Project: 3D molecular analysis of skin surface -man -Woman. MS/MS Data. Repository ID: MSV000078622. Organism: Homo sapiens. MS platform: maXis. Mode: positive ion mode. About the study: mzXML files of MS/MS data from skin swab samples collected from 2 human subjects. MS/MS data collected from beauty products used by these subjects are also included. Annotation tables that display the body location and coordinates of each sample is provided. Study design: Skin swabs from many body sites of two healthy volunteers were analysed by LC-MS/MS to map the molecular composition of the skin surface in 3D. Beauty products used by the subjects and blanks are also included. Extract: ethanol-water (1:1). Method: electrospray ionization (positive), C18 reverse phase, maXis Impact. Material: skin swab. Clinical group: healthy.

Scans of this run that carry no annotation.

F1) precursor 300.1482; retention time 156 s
98.0632:43,
102.0385:50,
102.0888:45,
115.0427:40,
121.1006:48,
145.0475:57,
173.1015:42,
192.0459:63,
193.1378:100,
198.0272:57,
202.1126:41,
209.1064:45,
211.0969:48,
216.1299:45,
235.1965:44,
238.1483:48,
239.0673:46,
240.1209:41,
245.1117:40,
246.1194:51,
255.1271:41,
257.2555:38,
257.2812:48,
259.0618:48,
259.2604:39,
265.1386:81,
269.1103:53,
271.0859:47,
272.0961:43,
275.2668:53,
281.1842:45,
282.1345:84,
282.2549:52,
283.1249:59,
284.1533:45,
285.0034:46

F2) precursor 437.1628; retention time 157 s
91.0605:67,
129.1067:58,
142.0052:74,
161.0132:82,
210.1149:86,
213.1172:60,
225.0766:47,
236.0948:68,
251.9991:74,
264.1349:81,
269.0744:77,
269.1201:42,
282.1412:67,
285.1748:68,
288.1874:72,
296.1956:88,
316.2043:44,
323.1968:67,
324.2138:63,
325.2288:51,
345.2359:33,
352.1970:63,
356.1034:88,
357.6675:74,
359.7030:58,
363.0286:67,
383.0775:51,
384.2978:100,
401.2020:65,
403.1337:68,
406.6660:93,
417.2535:28,
419.2194:65,
435.3540:54

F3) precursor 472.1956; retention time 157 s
117.0547:24,
128.9620:28,
131.0953:32,
135.0324:29,
136.0845:28,
140.0600:28,
155.8231:38,
207.0623:30,
223.0894:23,
231.0638:32,
231.1259:28,
232.7520:30,
250.8472:26,
252.1192:32,
267.1582:37,
277.0728:36,
289.1037:23,
291.0698:29,
315.0516:28,
344.1606:33,
366.1143:38,
383.0970:23,
386.9280:33,
389.9956:34,
413.2829:26,
437.1373:26,
443.7451:38,
452.2798:26,
455.2420:100,
456.1270:30,
456.2671:40,
457.2626:36,
469.1318:27,
469.2478:22,
469.7441:23,
470.2317:31

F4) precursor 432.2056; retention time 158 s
134.0974:25,
136.0775:20,
150.0370:31,
183.1006:21,
187.0754:21,
196.9504:22,
221.1407:21,
239.1350:19,
247.1102:22,
253.0776:26,
259.1195:22,
263.3075:25,
269.9926:20,
270.1725:19,
273.0754:18,
278.1770:19,
281.9941:18,
284.1506:20,
288.0860:30,
294.1816:21,
313.0694:25,
337.0824:21,
339.1318:23,
341.0882:21,
342.2237:20,
351.8534:19,
371.2197:24,
372.8512:20,
386.1349:29,
387.2491:20,
394.1374:23,
412.2518:21,
415.2537:100,
416.2528:31,
417.2488:33,
429.7370:27

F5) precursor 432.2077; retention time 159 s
97.9567:14,
113.0753:17,
116.0769:14,
124.0619:14,
129.1043:13,
132.9910:17,
147.0799:17,
148.1075:17,
177.1122:15,
194.1698:22,
221.1386:17,
224.0921:17,
250.0879:20,
252.0779:16,
257.1112:21,
265.2680:15,
269.1427:16,
275.9439:15,
281.1356:14,
290.1297:17,
294.1630:14,
297.0248:30,
310.1986:16,
343.0498:14,
365.0218:24,
369.1324:14,
415.0606:14,
415.0891:15,
415.2513:100,
416.2464:29,
417.2206:14,
425.1199:17,
429.2252:19,
429.7119:21,
430.1245:17,
430.2525:23

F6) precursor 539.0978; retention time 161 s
123.0531:63,
171.8910:73,
181.0541:68,
193.0908:64,
203.1173:53,
209.1550:51,
237.2146:60,
242.9601:48,
245.1271:52,
255.1204:55,
265.1026:73,
265.1415:63,
283.1529:70,
286.1095:51,
296.1583:48,
297.1619:64,
301.9846:78,
322.1882:52,
323.1821:67,
325.2139:63,
332.2105:66,
340.2171:59,
347.0794:60,
347.1536:74,
350.0930:55,
364.7327:60,
399.0555:51,
415.2348:67,
480.4846:58,
489.4740:62,
489.5092:59,
493.0339:56,
498.5025:55,
501.0072:51,
518.0786:59,
537.2520:100

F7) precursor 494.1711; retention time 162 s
89.0114:37,
98.0651:38,
105.0742:38,
121.0260:35,
121.1048:33,
131.0837:45,
132.0654:37,
137.1124:40,
163.0677:40,
187.1568:36,
208.9853:35,
211.0677:37,
217.0457:32,
236.1159:31,
239.0609:34,
249.0880:37,
253.1534:33,
255.1485:66,
280.1920:71,
283.1614:32,
298.2038:43,
300.0302:36,
316.2152:37,
329.1380:37,
353.1534:38,
372.0672:38,
385.7110:34,
434.1086:31,
438.1486:37,
443.2542:51,
475.2205:36,
476.2015:37,
476.2426:100,
491.7930:37,
491.9917:49,
492.2989:32

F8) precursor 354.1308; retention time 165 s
107.0521:100,
115.8368:65,
124.9680:53,
127.0412:52,
132.0837:46,
151.0453:56,
167.0797:44,
179.0697:42,
223.1665:47,
226.0658:73,
235.0681:49,
237.1905:63,
238.1202:42,
249.1005:53,
266.0822:54,
267.0961:41,
268.7901:62,
272.0433:70,
276.7644:42,
278.0671:51,
289.1812:47,
293.1308:34,
295.0934:48,
296.1473:47,
298.1165:42,
299.2068:57,
299.9613:44,
307.0448:49,
311.0895:61,
320.1057:56,
321.2066:46,
334.1651:46,
340.1291:44,
349.8548:68,
352.1853:65,
352.2675:54

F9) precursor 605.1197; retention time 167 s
132.1065:73,
133.0920:80,
151.0404:75,
165.0535:73,
167.1105:70,
185.0499:75,
191.0541:70,
209.0198:88,
217.1101:68,
220.1057:88,
223.0594:68,
225.0554:70,
225.2794:96,
240.1083:79,
249.1100:73,
257.0409:79,
267.1383:77,
279.0803:86,
323.1535:91,
363.1760:70,
381.1124:68,
381.1474:98,
394.0697:70,
397.1059:70,
406.0396:75,
406.1920:68,
413.0801:100,
433.1967:79,
438.0818:75,
455.1153:73,
543.2928:75,
545.4391:77,
553.1870:77,
557.2154:71,
602.2111:70,
603.2150:82

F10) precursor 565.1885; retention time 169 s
105.0762:24,
179.1256:26,
181.0613:33,
190.9853:29,
195.0782:30,
197.1150:24,
211.0735:27,
215.0972:22,
225.0434:21,
231.0907:25,
246.1159:24,
258.1365:23,
268.1542:26,
271.1183:30,
276.1190:23,
289.8449:29,
294.1573:21,
311.1421:25,
319.1730:24,
320.1801:24,
333.1253:27,
341.2347:23,
354.1638:24,
366.1671:24,
377.3142:32,
413.2216:21,
416.1844:22,
428.2730:21,
456.2284:24,
506.2509:29,
539.2328:27,
543.2520:23,
562.1970:21,
562.3386:27,
563.1364:100,
563.5143:34

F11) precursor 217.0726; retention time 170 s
90.0396:13,
98.0966:18,
99.0450:12,
99.0609:16,
109.0650:15,
111.0455:45,
113.0605:11,
118.1142:21,
127.0815:18,
132.9267:17,
137.0564:19,
141.0697:15,
146.0173:18,
153.0995:18,
155.0718:50,
155.1007:10,
156.0784:34,
158.0690:16,
159.0492:21,
159.0768:13,
159.1195:10,
170.1134:17,
173.0827:100,
174.0883:38,
174.9887:14,
175.0733:22,
181.1825:22,
186.0696:37,
187.0833:20,
190.1473:19,
199.0970:15,
200.1049:15,
201.0889:18,
213.0849:13,
215.1322:11

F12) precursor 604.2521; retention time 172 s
126.0651:30,
145.0474:36,
155.0686:29,
164.9743:31,
177.1283:32,
208.0944:30,
218.0879:26,
243.1340:28,
250.0817:35,
250.1131:36,
254.1487:37,
263.1620:27,
279.1137:28,
283.1917:37,
301.0724:30,
305.1750:34,
306.1563:27,
313.1044:28,
316.2430:32,
327.2038:31,
328.1784:27,
334.2235:32,
349.1897:27,
355.1536:30,
387.1431:30,
389.1272:60,
394.2715:27,
405.7150:30,
429.1923:28,
535.5100:44,
558.1651:42,
579.1514:29,
581.8032:42,
587.3227:100,
588.3321:38,
589.3206:47

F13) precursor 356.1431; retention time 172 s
84.0796:10,
119.0632:8,
132.9727:10,
162.0832:16,
164.8389:12,
169.0742:6,
181.0916:12,
211.0736:13,
216.1377:14,
225.0735:9,
229.1646:13,
235.9662:10,
240.0344:14,
241.0438:17,
250.1484:30,
251.1614:14,
281.1724:12,
285.1006:18,
293.1071:12,
296.1896:16,
300.0993:10,
307.1042:14,
313.1114:12,
316.9973:10,
319.2550:12,
320.0969:10,
320.1411:7,
320.1854:12,
322.2072:10,
323.1251:8,
337.1918:6,
338.1903:10,
340.2026:13,
341.0916:11,
354.1895:100

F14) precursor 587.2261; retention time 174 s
125.0572:64,
133.0830:57,
137.0614:74,
168.0770:64,
181.0436:59,
181.0773:59,
193.0872:67,
219.0974:56,
228.0965:84,
238.1267:100,
239.1659:74,
241.1584:59,
245.0995:74,
247.0727:71,
248.1532:61,
261.1335:56,
265.1549:63,
283.1805:74,
291.0899:60,
293.1687:59,
305.1747:63,
313.1259:80,
327.1232:67,
354.1945:59,
357.0958:63,
372.9820:99,
377.1177:69,
400.1066:91,
424.0993:59,
429.0855:70,
434.7185:57,
476.1240:57,
499.2634:57,
509.5845:59,
569.3273:57,
575.8375:70

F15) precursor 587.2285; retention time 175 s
109.1026:64,
110.0756:75,
118.0667:67,
123.0466:77,
156.0840:62,
181.0863:82,
214.1178:72,
219.1238:62,
239.1227:79,
251.0426:75,
251.1057:66,
263.1008:80,
267.1614:80,
285.1377:69,
287.1611:84,
291.1237:98,
293.1344:100,
306.1251:62,
319.1698:85,
324.1564:70,
325.1641:85,
331.1127:77,
332.1819:89,
351.1779:69,
356.1108:66,
356.1484:64,
370.1581:64,
372.1481:75,
388.1857:72,
435.3206:75,
537.0589:69,
544.0786:67,
583.3791:75,
584.2254:64,
585.2926:69,
585.3406:69

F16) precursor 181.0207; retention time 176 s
85.1157:100,
108.0234:95,
109.0319:98,
115.0393:81,
117.1580:46,
119.0592:44,
120.1474:46,
123.0090:22,
123.0465:46,
123.0840:71,
141.0225:73,
141.8201:62,
141.9671:46,
147.0388:30,
148.0276:73,
154.0665:59,
161.0964:87,
163.1059:64,
165.0919:54,
179.1055:78

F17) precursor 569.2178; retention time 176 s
151.0419:54,
155.1479:57,
160.0826:48,
170.0590:52,
181.0567:41,
212.1187:55,
214.0623:47,
235.1017:53,
237.0128:41,
248.9247:38,
249.0974:46,
262.0557:44,
267.1309:54,
267.1579:40,
299.9820:38,
313.1254:39,
325.1531:40,
325.1925:45,
336.1984:40,
349.1851:40,
354.2090:42,
369.0597:49,
371.1119:39,
383.2486:42,
387.1513:42,
408.1720:42,
442.0734:39,
465.2296:53,
487.5519:39,
525.3022:47,
526.5042:100,
549.3375:49,
560.1558:43,
561.9188:42,
566.3616:49,
567.3151:39

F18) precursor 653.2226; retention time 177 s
133.0920:64,
137.0591:83,
174.0322:57,
181.0493:80,
219.1501:64,
237.1476:58,
268.0891:58,
273.1442:58,
298.0650:62,
306.1701:65,
307.1530:58,
309.1654:57,
324.1382:57,
326.8600:61,
327.1803:68,
341.0988:78,
354.1870:61,
363.1003:61,
367.1657:58,
367.8029:64,
368.0624:57,
397.0187:58,
399.1551:77,
410.6769:68,
415.1295:68,
429.1261:58,
484.2571:74,
520.3735:59,
570.3147:61,
576.1616:67,
579.2327:75,
608.1378:64,
608.5109:77,
638.0081:74,
650.3895:100,
651.0288:86

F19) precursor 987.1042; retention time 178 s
175.0361:29,
178.0379:47,
229.0862:33,
236.1006:52,
323.0069:25,
332.1998:28,
365.0370:24,
376.1709:27,
377.1056:31,
396.1665:25,
487.0510:28,
489.1044:29,
499.1337:27,
500.1917:36,
503.1391:48,
505.1286:100,
506.1375:47,
507.1341:45,
535.1461:30,
537.1538:35,
563.1556:30,
580.2150:36,
589.6398:27,
609.7045:28,
613.1691:28,
624.6909:30,
685.0909:24,
744.9713:42,
762.2471:26,
817.1788:24,
866.5767:36,
912.1809:28,
943.9973:35,
949.2046:28,
965.4678:30,
985.0274:28

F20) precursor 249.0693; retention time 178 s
91.0604:48,
100.0499:50,
113.0626:37,
115.0585:39,
116.0640:100,
117.0740:42,
127.0591:28,
127.0816:45,
130.0740:46,
145.0498:25,
147.0750:38,
161.1091:66,
162.0628:45,
173.0654:51,
173.1406:25,
174.0637:46,
175.0734:52,
180.0806:42,
189.0950:38,
190.0322:37,
193.0870:60,
195.0833:51,
199.0085:45,
202.0891:57,
202.1174:39,
203.0635:49,
204.0858:44,
213.1083:39,
223.1457:46,
231.0786:41,
233.0754:36,
234.0896:32,
246.1535:47,
247.0890:58

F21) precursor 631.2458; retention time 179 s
113.0564:71,
133.0852:63,
137.0636:71,
163.8439:71,
165.0562:68,
175.0393:76,
177.1151:73,
181.0595:74,
199.0957:68,
225.0497:68,
239.1345:90,
247.0694:68,
265.1418:65,
287.0060:84,
305.1558:87,
306.1425:68,
307.1846:74,
309.1901:73,
328.1749:65,
331.1670:68,
344.1161:73,
349.0961:94,
369.2337:100,
370.1198:66,
370.1849:71,
371.2387:79,
375.1065:82,
393.2171:66,
437.2351:74,
466.7077:69,
499.2318:82,
532.1212:97,
532.2130:87,
626.8173:66,
628.2581:81,
629.2113:71

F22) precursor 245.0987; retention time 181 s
100.9657:33,
101.1097:30,
123.1150:61,
124.1240:70,
125.0993:48,
133.1083:72,
140.9823:32,
151.1144:94,
162.9407:34,
167.1158:44,
171.1170:43,
172.0608:49,
180.1409:39,
186.9228:27,
187.1215:34,
206.0638:38,
207.1022:28,
209.1315:56,
223.1696:45,
225.0436:43,
225.0854:46,
225.1481:38,
226.1460:100,
227.1474:38,
243.1359:45,
243.2209:22,
245.1024:41

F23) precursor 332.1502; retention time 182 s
81.0972:17,
109.0682:18,
135.1225:17,
137.0632:19,
143.0861:18,
144.0734:24,
161.0635:20,
166.0881:17,
171.1273:19,
177.1334:22,
185.1257:18,
186.1154:19,
190.1172:18,
195.1388:20,
200.1246:19,
205.1590:27,
212.0939:25,
216.1359:26,
218.1612:22,
218.2788:19,
220.1425:17,
223.1693:42,
230.1361:39,
239.1694:22,
240.1696:32,
241.0683:18,
242.1852:17,
253.1754:17,
260.1495:17,
280.1920:17,
296.1876:100,
297.1937:43,
298.2012:46,
299.1613:19,
299.1995:17,
310.0934:17

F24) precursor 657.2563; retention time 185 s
163.1593:38,
165.0204:32,
181.0547:61,
200.1051:29,
203.0636:30,
267.1646:25,
269.1662:29,
279.0872:28,
283.0880:39,
284.1371:27,
285.1199:25,
286.1401:27,
288.9378:27,
294.1234:31,
306.2191:25,
322.7568:28,
326.0834:38,
327.1692:29,
339.1758:29,
343.1160:31,
370.1658:25,
392.1917:34,
393.1900:100,
395.2008:29,
396.1667:29,
398.1761:57,
399.1900:51,
411.2541:28,
417.1436:26,
446.1841:27,
487.1787:37,
491.1316:27,
527.2292:30,
569.1702:32,
634.5444:43,
654.4095:38

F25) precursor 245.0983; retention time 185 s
86.0436:7,
93.0712:10,
95.0535:10,
99.0471:8,
109.1026:9,
117.8657:13,
123.1172:12,
125.0968:18,
132.9819:13,
135.0830:12,
141.0249:11,
144.0998:11,
153.0923:14,
153.1277:9,
156.1113:11,
168.1491:11,
169.1209:7,
171.1001:54,
171.1275:17,
180.0780:10,
181.1262:10,
183.1463:9,
187.1298:10,
189.1166:12,
197.1147:9,
201.0578:11,
211.1344:10,
219.0325:10,
225.1124:13,
227.1276:100,
228.1352:12,
228.1601:25,
230.2204:14,
231.0667:9,
232.0843:12,
243.1136:12

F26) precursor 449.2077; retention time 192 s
83.9557:33,
109.1068:41,
110.0777:41,
120.0538:43,
120.0996:38,
135.0811:43,
151.0700:38,
173.0387:43,
191.0709:38,
210.1525:49,
221.0993:48,
227.0937:37,
264.1544:40,
270.0875:41,
296.1923:35,
303.1310:44,
306.2298:48,
308.2172:100,
326.2332:36,
335.0612:45,
344.2530:38,
373.1165:41,
383.6934:36,
390.3574:37,
393.2569:38,
403.1418:35,
413.2834:35,
414.2871:43,
417.2170:42,
421.1643:43,
431.2751:93,
432.2990:36,
434.2275:40,
447.2403:43,
447.2962:40,
447.3497:40

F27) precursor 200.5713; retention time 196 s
113.9852:73,
132.0015:75,
139.0162:100,
140.1095:96,
157.0777:77,
158.0070:77,
158.9691:81,
166.1525:88,
172.9916:69,
181.0810:58,
188.1822:63,
194.0674:81,
196.9477:98,
198.0469:56

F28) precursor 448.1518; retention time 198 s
88.0677:38,
104.1156:47,
106.0558:34,
133.0875:37,
141.0580:39,
162.1060:41,
179.0779:35,
220.0056:52,
242.0554:42,
254.1393:38,
288.1028:42,
288.1704:34,
293.0799:39,
294.1371:41,
305.1613:40,
313.0869:37,
313.2067:52,
315.0974:36,
341.2057:34,
356.1296:36,
356.1700:51,
359.1859:49,
393.2093:45,
395.1099:35,
400.2058:37,
401.7043:44,
412.2517:36,
417.2462:37,
418.2337:37,
432.1084:39,
437.7334:38,
438.2323:42,
445.7135:37,
445.7518:34,
446.2041:42,
446.2516:100

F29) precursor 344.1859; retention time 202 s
91.0871:22,
105.0753:20,
109.0694:22,
110.0380:19,
137.0660:22,
142.0479:20,
145.0787:24,
163.0780:19,
165.9396:19,
175.1184:20,
181.0484:60,
205.2106:19,
213.1695:22,
215.1724:20,
215.1855:19,
216.0911:21,
221.1821:19,
231.1787:21,
232.9585:21,
233.1377:20,
233.1899:37,
251.2039:100,
252.1729:21,
252.2017:34,
292.1676:19,
297.1932:19,
307.2056:20,
308.2180:45,
310.2200:23,
311.1566:22,
311.8416:26,
325.1068:26,
326.2357:91,
327.2363:45,
341.2159:23,
342.2151:34

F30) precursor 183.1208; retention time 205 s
123.0444:14,
131.0041:14,
137.1359:12,
139.1781:5,
141.9599:14,
142.1380:10,
156.1419:100,
156.1959:5,
157.1500:7,
161.9490:11,
165.0869:7,
165.1611:14,
181.0569:16
